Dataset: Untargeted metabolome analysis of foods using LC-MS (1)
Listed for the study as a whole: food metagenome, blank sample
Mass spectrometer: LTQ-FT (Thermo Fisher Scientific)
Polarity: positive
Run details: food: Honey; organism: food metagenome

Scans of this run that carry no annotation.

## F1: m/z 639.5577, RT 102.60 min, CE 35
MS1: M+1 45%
mz,intensity
389.3094,100
621.4304,97
371.2492,60
406.8979,22
387.1202,21
611.3708,18
411.2084,15
569.5630,15
369.4036,14
430.2295,12

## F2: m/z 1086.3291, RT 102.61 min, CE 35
mz,intensity
327.3714,100
740.6851,71
894.2561,48
355.3058,33
1050.6541,32
1035.7679,30
857.6097,29
1009.8978,26
730.6021,26
715.5764,25

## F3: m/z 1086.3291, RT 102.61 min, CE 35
mz,intensity
971.0912,100
549.5289,67
430.0186,62
1039.1346,53
1069.3916,41
1019.5508,22

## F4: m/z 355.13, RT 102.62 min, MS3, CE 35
mz,intensity
267.0355,100
285.0389,11
339.2316,5
307.7788,4

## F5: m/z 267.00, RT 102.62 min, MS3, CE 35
mz,intensity
251.1083,100
252.9111,2

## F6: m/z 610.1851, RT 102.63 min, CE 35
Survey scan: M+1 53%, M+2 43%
mz,intensity
355.0665,100
267.0128,15
281.0293,10
370.8215,5
221.0288,5
488.9750,4
591.7032,4
576.9782,3
415.0694,3
592.7757,2

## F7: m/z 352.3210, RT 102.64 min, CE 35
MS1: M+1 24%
mz,intensity
335.3158,100
299.2647,3
212.1158,2
279.1606,1
179.0929,1
226.1335,1

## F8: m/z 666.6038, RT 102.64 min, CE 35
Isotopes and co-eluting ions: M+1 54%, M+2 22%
mz,intensity
649.6256,100
457.2979,92
648.5229,55
354.1710,46
279.3196,40
597.6186,38
633.4453,37
325.0469,34
559.8289,33
498.8093,28

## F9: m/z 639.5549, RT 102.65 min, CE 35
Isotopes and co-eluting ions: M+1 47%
mz,intensity
621.5406,100
389.1446,47
622.6063,19
371.2054,18
406.9966,16
607.2117,13
571.6470,11
411.4005,10
563.1927,9
590.2397,8

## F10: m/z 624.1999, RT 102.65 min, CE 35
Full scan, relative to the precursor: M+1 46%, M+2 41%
mz,intensity
373.2698,100
374.2654,43
607.5176,27
391.2291,26
608.4898,21
455.0219,15
390.4116,10
286.7757,10
590.5306,10
302.8505,8

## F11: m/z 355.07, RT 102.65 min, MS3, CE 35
mz,intensity
267.1316,100
284.8669,11
339.1871,5
268.8558,2
308.0044,2

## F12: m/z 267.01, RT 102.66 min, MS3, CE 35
mz,intensity
251.0168,100

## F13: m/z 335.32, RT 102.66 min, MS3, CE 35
mz,intensity
317.4073,100
299.3412,29
207.1492,18
179.0428,15
123.1062,14
233.3379,13
279.3054,11
251.1913,9
235.2498,8
136.8730,7

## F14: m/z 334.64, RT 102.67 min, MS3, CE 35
mz,intensity
317.4006,100
161.1835,18
299.3222,18
135.3248,18
179.2508,17
149.1897,14
123.0078,14
289.4427,12
207.2489,8
105.0217,7

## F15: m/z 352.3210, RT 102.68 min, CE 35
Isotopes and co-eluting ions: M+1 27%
mz,intensity
335.3232,100
165.1380,2
179.0374,1
212.1431,1
151.0707,1

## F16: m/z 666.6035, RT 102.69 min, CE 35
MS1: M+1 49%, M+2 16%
mz,intensity
621.3711,100
266.2057,91
648.5873,79
617.9086,71
607.3410,67
608.4273,67
650.3575,66
622.5361,58
649.6484,57
399.4135,50

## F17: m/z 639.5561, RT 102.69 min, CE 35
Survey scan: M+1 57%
mz,intensity
389.4107,100
621.3830,68
387.3374,21
622.4260,20
369.3254,20
407.0907,17
371.4345,16
391.3986,14
500.2228,13
502.3867,11

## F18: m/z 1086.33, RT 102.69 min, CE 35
mz,intensity
673.1410,100
415.0359,54
566.4718,51
445.3983,40
370.7019,31
355.2336,29
842.6392,28
1067.0820,26
1036.5178,18
710.6655,15

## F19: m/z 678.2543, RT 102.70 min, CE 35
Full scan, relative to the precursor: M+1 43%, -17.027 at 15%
mz,intensity
661.2200,100
621.5646,6
378.2328,3
632.4846,2
245.2400,2
587.0761,1
425.9152,1

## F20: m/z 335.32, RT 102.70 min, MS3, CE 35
mz,intensity
317.2860,100
299.2922,14
207.4031,11
151.2647,10
193.4242,8
194.9275,8
175.3888,8
137.1404,8
221.1016,6
265.3164,6

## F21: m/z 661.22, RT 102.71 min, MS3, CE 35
mz,intensity
589.1281,100
643.4130,26
369.0208,23
516.8199,10
252.4847,6
406.5450,3
341.3996,2

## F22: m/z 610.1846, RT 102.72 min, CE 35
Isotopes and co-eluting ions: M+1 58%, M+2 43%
mz,intensity
355.0647,100
356.1929,59
267.0937,14
281.1715,8
268.0171,7
371.0708,6
221.1101,5
372.1184,4
577.8509,3
592.4167,3

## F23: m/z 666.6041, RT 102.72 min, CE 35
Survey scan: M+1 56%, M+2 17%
mz,intensity
648.4840,100
647.5560,62
625.6255,38
617.4129,34
578.7966,29
524.5908,27
610.2728,23
366.7108,17
418.2329,14
554.5455,14

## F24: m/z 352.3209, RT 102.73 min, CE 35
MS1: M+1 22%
mz,intensity
335.2565,100
317.3285,6
212.2200,1

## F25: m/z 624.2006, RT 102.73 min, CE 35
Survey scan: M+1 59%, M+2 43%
mz,intensity
373.1184,100
607.4864,32
355.2493,30
608.4755,26
348.3157,24
374.3971,23
357.0678,16
512.4692,13
573.1881,12
500.4889,11

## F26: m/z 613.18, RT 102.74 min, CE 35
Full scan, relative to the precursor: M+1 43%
mz,intensity
357.0685,100
355.0315,48
356.0455,44
358.1437,27
594.7728,14
595.4472,13
269.1324,10
579.0931,7
403.0545,6
221.1648,6

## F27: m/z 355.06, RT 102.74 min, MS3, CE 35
mz,intensity
267.0964,100
284.8088,9
339.2119,4

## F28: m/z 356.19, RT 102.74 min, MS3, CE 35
mz,intensity
268.1119,100
267.0587,40
285.9917,11
340.0305,5
284.9785,3
269.8784,1

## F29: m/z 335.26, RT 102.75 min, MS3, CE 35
mz,intensity
317.2906,100
299.3504,48
179.1248,14
217.2582,12
265.1792,12
122.9326,12
221.2422,12
151.1495,10
289.2825,10
237.3026,10

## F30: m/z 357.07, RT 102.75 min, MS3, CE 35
mz,intensity
268.8345,100
267.1439,29
269.4770,12
341.3679,10
287.1207,7
268.2013,4
286.0671,2

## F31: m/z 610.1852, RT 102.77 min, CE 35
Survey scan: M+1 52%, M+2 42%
mz,intensity
355.0589,100
356.0736,37
281.2004,13
266.9769,11
592.7626,7
371.1140,6
221.2028,6
268.0906,4
593.6999,4
577.4930,4

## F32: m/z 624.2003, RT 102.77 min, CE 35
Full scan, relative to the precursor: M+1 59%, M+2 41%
mz,intensity
373.3479,100
608.6529,73
355.1182,48
374.4001,45
577.5289,26
390.4148,25
551.3788,24
607.5496,20
609.3337,17
269.1842,17

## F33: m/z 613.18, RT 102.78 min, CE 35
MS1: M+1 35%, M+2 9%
mz,intensity
357.1049,100
355.2103,51
356.1337,49
358.1381,42
373.0667,12
595.2904,9
283.2293,9
267.0214,8
594.3629,8
268.1583,8

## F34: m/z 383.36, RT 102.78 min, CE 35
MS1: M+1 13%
mz,intensity
352.3160,100
364.9567,35
366.2550,11
259.0902,9
341.9666,8
135.1483,6
301.3759,6
283.0858,6
316.3475,6
251.0477,6

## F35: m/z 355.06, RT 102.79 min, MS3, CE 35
mz,intensity
267.0019,100
285.0122,11
339.0233,4
308.0258,1

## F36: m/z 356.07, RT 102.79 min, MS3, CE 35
mz,intensity
268.1539,100
267.0449,37
286.0305,8
340.0097,2

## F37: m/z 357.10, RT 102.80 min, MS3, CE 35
mz,intensity
269.1085,100
267.0234,23
287.0036,10
267.7545,10
341.1258,5
285.8770,3
279.6779,2

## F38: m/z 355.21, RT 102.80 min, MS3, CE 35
mz,intensity
266.9762,100
268.0125,26
284.8371,24
285.8623,6

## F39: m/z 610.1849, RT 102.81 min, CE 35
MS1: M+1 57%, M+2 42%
mz,intensity
355.0716,100
356.1458,49
267.1314,14
281.1553,7
371.1162,6
221.0899,6
282.0916,5
371.8767,2
592.6466,2
576.7227,2

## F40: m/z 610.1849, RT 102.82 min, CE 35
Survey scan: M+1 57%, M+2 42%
mz,intensity
355.0573,100
356.0765,91
357.0840,87
371.2175,20
267.0604,17
595.1483,17
268.1479,12
282.0744,10
581.6350,9
281.0890,7

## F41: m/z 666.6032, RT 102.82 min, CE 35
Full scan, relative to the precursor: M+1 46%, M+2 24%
mz,intensity
648.6004,100
647.6647,99
635.4677,36
555.6328,35
589.5748,34
592.1826,32
607.6093,31
649.5580,29
625.6016,25
255.0849,23

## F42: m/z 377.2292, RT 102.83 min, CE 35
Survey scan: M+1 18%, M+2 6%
mz,intensity
155.9572,100
359.2072,4
315.3667,4
360.3357,3
279.1403,2
288.3184,2
328.2835,2
362.2948,2
214.9321,1
191.0216,1

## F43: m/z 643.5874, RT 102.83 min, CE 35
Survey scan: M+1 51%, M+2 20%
mz,intensity
625.2137,100
471.4202,28
312.2998,26
434.2741,15
216.7671,6
554.5025,6
585.1451,5

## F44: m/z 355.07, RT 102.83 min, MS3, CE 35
mz,intensity
267.1150,100
284.8410,10
307.9030,5
268.9677,3
339.1686,3
268.1769,2

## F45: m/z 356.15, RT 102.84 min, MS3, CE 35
mz,intensity
268.0817,100
266.9654,44
285.9672,7
340.1858,7
284.9054,4
308.9924,3

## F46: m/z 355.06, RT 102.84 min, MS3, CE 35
mz,intensity
267.0947,100
284.8725,8
339.3122,7
268.2294,2

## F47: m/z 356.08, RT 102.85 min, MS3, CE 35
mz,intensity
268.1349,100
267.0944,29
340.0876,19
269.1493,6
286.0598,5
310.0178,5

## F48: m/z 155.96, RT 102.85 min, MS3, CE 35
mz,intensity
99.9006,100
57.0237,31

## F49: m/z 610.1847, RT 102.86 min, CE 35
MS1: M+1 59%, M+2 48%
mz,intensity
357.1553,100
355.0779,85
356.0398,85
267.1121,29
595.1639,18
269.0645,9
268.0794,8
283.2101,6
282.1816,5
281.1117,4

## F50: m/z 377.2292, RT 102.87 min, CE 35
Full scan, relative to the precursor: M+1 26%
mz,intensity
156.0880,100
288.5341,14
208.0996,7
300.7203,5

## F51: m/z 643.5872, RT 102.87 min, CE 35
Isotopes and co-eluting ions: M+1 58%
mz,intensity
612.4465,100
565.1176,71
625.2253,68
566.5744,68
573.3444,67
625.8664,56
506.4791,55
626.4705,49
434.3516,49
391.1774,45

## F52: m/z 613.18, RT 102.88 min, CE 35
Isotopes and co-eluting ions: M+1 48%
mz,intensity
357.1057,100
356.2293,47
355.1337,43
358.2125,26
595.2722,16
596.1731,14
267.1206,13
373.3048,7
594.5357,7
580.2130,7

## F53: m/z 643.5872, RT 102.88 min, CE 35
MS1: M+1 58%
mz,intensity
627.4333,100
523.4245,73
223.1754,44
296.2715,32
546.9807,29
529.1015,23
363.2579,21
626.1234,18
598.9860,14
205.9789,12

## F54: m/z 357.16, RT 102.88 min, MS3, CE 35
mz,intensity
269.0043,100
268.0652,23
267.0540,17
341.0161,4
284.8999,3
309.6620,2

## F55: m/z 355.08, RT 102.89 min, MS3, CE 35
mz,intensity
267.0860,100
285.0031,15
339.0567,8
307.7589,4
267.8791,3

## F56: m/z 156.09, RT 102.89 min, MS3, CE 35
mz,intensity
99.8857,100
56.8339,12
99.2627,5

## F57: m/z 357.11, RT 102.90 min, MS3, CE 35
mz,intensity
269.1287,100
267.1761,31
268.4586,17
309.8728,15
286.8518,9
341.0846,7
269.9341,6

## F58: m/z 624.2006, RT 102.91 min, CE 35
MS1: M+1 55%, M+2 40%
mz,intensity
557.7703,100
605.9122,95
614.9469,56
355.2792,41
371.3016,31
593.3422,29
359.6730,24
385.0449,22
251.0495,19
606.7375,16

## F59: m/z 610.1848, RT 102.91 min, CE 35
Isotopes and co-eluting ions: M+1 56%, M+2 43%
mz,intensity
357.1401,100
355.1267,61
356.0946,46
267.1298,14
594.8901,14
595.5543,10
578.9357,9
581.1837,8
417.0458,7
221.1726,6

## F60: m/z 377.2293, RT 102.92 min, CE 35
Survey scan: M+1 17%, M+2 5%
mz,intensity
155.9813,100
359.4366,6
335.6571,3
346.2427,2
262.8573,2
360.1606,2
292.9758,1
348.6593,1

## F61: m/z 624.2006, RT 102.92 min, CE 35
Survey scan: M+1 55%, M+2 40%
mz,intensity
499.3739,100
373.4440,74
356.2748,68
551.3788,64
562.4051,56
593.3981,54
607.4109,52
354.8733,47
350.2145,44
341.2977,42

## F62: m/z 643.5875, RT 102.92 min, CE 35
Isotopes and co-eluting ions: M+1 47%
mz,intensity
397.3195,100
495.9515,67
576.0213,52
463.1522,51
508.0331,46
626.7371,46
486.3353,37
286.7091,37

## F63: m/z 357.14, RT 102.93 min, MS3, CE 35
mz,intensity
269.0767,100
287.2128,23
267.0670,20
268.4428,20
341.1787,3
271.2142,2

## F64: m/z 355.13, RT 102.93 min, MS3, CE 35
mz,intensity
267.0742,100
338.9811,9
268.0789,4
317.1716,2
309.3849,2

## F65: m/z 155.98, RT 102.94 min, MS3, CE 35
mz,intensity
99.9466,100
56.8295,25

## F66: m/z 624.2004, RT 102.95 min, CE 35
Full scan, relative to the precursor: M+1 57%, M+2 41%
mz,intensity
355.0562,100
606.0921,63
595.4160,57
561.0922,45
574.5131,40
592.5179,32
477.2471,31
288.1006,24
451.3406,16
560.4301,13

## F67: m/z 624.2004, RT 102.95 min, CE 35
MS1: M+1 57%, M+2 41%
mz,intensity
373.4153,100
311.0142,62
593.5056,61
355.0668,56
607.9133,48
356.2326,45
606.6906,34
295.3131,31
533.6373,26
313.3503,25

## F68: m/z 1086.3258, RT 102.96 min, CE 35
mz,intensity
840.7252,100
371.1664,63
416.3161,53
327.1545,50
907.8402,44
355.0677,44
1044.0668,39
429.2251,30

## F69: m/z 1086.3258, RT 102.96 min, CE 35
mz,intensity
776.2209,100
827.2635,65
504.2140,24

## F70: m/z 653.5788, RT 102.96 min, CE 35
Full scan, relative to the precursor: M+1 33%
mz,intensity
635.4686,100
383.3689,56
389.1540,24
588.9370,19
451.5148,17
586.6689,16
583.3245,14
485.5200,12
593.5884,12
369.1556,11

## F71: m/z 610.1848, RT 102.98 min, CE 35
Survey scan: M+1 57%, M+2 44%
mz,intensity
355.0552,100
267.0849,16
281.1740,6
221.0007,6
371.0565,5
415.2028,3
591.4880,3
577.0690,3
488.9842,3
250.9606,3

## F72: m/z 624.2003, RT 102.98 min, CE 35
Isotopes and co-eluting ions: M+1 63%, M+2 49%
mz,intensity
355.1371,100
426.3513,70
577.9634,68
592.5169,60
606.8986,42
587.8427,42
400.3189,41
463.2878,35
421.4108,35
295.2947,31

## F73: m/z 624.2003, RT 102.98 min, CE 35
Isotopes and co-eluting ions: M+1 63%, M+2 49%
mz,intensity
373.2900,100
355.1840,64
607.6494,43
606.8109,23
432.1682,21
574.2753,15
537.6417,13
355.9728,12
423.0769,11
221.2631,10

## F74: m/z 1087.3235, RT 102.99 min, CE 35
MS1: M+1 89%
mz,intensity
1037.5005,100
511.4933,79
953.7146,56
355.0465,47
914.2872,45
1038.3237,39
593.1426,28
774.6372,16
325.1077,11

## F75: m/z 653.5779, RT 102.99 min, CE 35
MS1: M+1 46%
mz,intensity
635.5319,100
383.3252,75
467.3975,38
247.1969,36
389.2896,35
604.6812,31
562.6998,29
599.6030,22
527.2305,22
358.8925,18

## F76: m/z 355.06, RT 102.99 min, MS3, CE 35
mz,intensity
267.0097,100
284.8976,10
307.9594,3
339.1340,2

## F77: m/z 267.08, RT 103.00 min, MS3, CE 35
mz,intensity
250.9833,100
253.0137,3

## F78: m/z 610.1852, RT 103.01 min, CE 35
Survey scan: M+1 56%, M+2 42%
mz,intensity
355.0446,100
267.1279,18
281.1526,9
221.0035,5
371.0520,4
576.9013,4
415.1461,3
592.7352,2
488.9763,2
284.9435,2

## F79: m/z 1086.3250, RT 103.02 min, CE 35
mz,intensity
341.0511,100
451.4112,76
525.4957,67
366.6931,57
644.4425,55
998.9874,36
944.1056,20
1056.9978,11

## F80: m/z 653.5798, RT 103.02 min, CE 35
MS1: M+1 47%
mz,intensity
323.2511,100
635.6094,86
383.4022,62
625.3168,50
439.4857,45
493.5936,45
342.3528,43
264.9785,33
585.5710,32
599.3690,31

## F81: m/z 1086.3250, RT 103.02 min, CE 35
mz,intensity
394.8800,100
355.2738,75
1070.0535,61
997.0198,61
502.8161,55
1009.4442,47
616.3478,44
1006.7062,42
401.1124,38
370.6662,15

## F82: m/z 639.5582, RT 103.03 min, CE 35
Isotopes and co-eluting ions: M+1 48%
mz,intensity
622.6422,100
591.1840,51
573.6144,46
390.4708,42
328.0309,40
623.5151,38
505.6681,37
384.2650,36
517.2018,29
559.5280,29

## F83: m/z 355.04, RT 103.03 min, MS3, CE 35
mz,intensity
266.9867,100
285.0321,16
339.1978,5
307.8586,2

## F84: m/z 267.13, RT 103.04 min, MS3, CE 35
mz,intensity
251.0300,100

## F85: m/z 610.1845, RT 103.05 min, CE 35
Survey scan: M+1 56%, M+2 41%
mz,intensity
355.1546,100
267.0346,14
371.0079,6
221.0226,4
281.2667,3
592.6575,2
576.4776,2
591.3731,2
250.9705,1

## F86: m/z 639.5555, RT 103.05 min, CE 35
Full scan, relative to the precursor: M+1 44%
mz,intensity
621.4438,100
406.4944,70
474.5358,62
367.0807,55
622.4587,53
465.3721,50
411.1289,46
313.0933,41
604.1807,35
389.3535,33

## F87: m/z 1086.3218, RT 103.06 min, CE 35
mz,intensity
375.2408,100
1071.2147,76
1010.7491,74
1007.9033,65
888.0245,53
993.2562,27
917.7694,25
1006.8417,23
648.3440,21
307.1574,14

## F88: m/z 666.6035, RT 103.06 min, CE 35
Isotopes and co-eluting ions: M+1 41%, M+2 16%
mz,intensity
649.2879,100
296.9452,48
407.0129,30
623.4560,22
575.0582,14
537.2067,13
650.3578,10

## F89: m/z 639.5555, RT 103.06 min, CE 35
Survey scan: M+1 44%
mz,intensity
622.3170,100
595.1179,45
623.4017,42
389.3038,39
406.9011,24
492.2334,18
573.1948,14
591.2211,14
509.0231,11
390.3673,11

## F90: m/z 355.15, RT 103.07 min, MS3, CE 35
mz,intensity
267.0494,100
284.9601,12
339.1270,4
251.1732,1
307.8528,1

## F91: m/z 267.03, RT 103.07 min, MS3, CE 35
mz,intensity
251.1205,100
188.6176,2

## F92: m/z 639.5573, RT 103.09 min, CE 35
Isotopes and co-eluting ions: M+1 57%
mz,intensity
389.3917,100
621.5279,79
539.5413,24
189.1934,24
369.3672,19
287.2372,18
538.8784,16
593.4023,15
190.7723,14
594.9885,14

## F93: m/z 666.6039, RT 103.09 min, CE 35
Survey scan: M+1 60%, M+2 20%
mz,intensity
649.5063,100
611.2881,72
537.4077,43
417.6604,39
457.0952,27
599.0960,23
623.2924,19
621.7199,17
403.4425,16
585.5974,15

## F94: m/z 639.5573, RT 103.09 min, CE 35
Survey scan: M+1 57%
mz,intensity
390.2681,100
621.5011,96
369.3762,93
625.5056,63
514.5738,39
553.2830,36
283.3065,35
237.2240,23
591.2661,22
371.2653,22

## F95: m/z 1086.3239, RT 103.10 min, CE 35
mz,intensity
1067.8000,100
767.2233,81
329.0505,71
351.6276,37

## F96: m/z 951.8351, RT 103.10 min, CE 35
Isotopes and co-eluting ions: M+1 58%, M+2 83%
mz,intensity
935.9641,100
431.2527,31
934.6828,15
487.5716,12
935.3413,10
697.5781,9
933.9958,8
884.7037,8
333.2947,7
584.6013,6

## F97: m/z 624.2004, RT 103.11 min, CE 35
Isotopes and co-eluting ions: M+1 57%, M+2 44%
mz,intensity
373.3686,100
595.3033,57
418.9964,34
608.8464,28
550.4901,25
269.0245,25
354.8223,23
374.3278,22
593.5873,22
355.7124,21

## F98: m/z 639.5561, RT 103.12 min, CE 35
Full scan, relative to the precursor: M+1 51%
mz,intensity
389.2605,100
621.5052,79
620.6224,37
406.2564,34
369.2054,30
283.1341,23
528.2325,21
590.4915,19
371.3914,18
390.4031,18

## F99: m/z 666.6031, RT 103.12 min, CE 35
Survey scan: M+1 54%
mz,intensity
649.7304,100
648.9810,43
281.2800,29
636.7849,26
520.3630,26
650.6600,24
488.2438,23
524.5550,22
371.4362,21
620.9137,20

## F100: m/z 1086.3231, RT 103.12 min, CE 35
mz,intensity
699.2950,100
955.7280,33
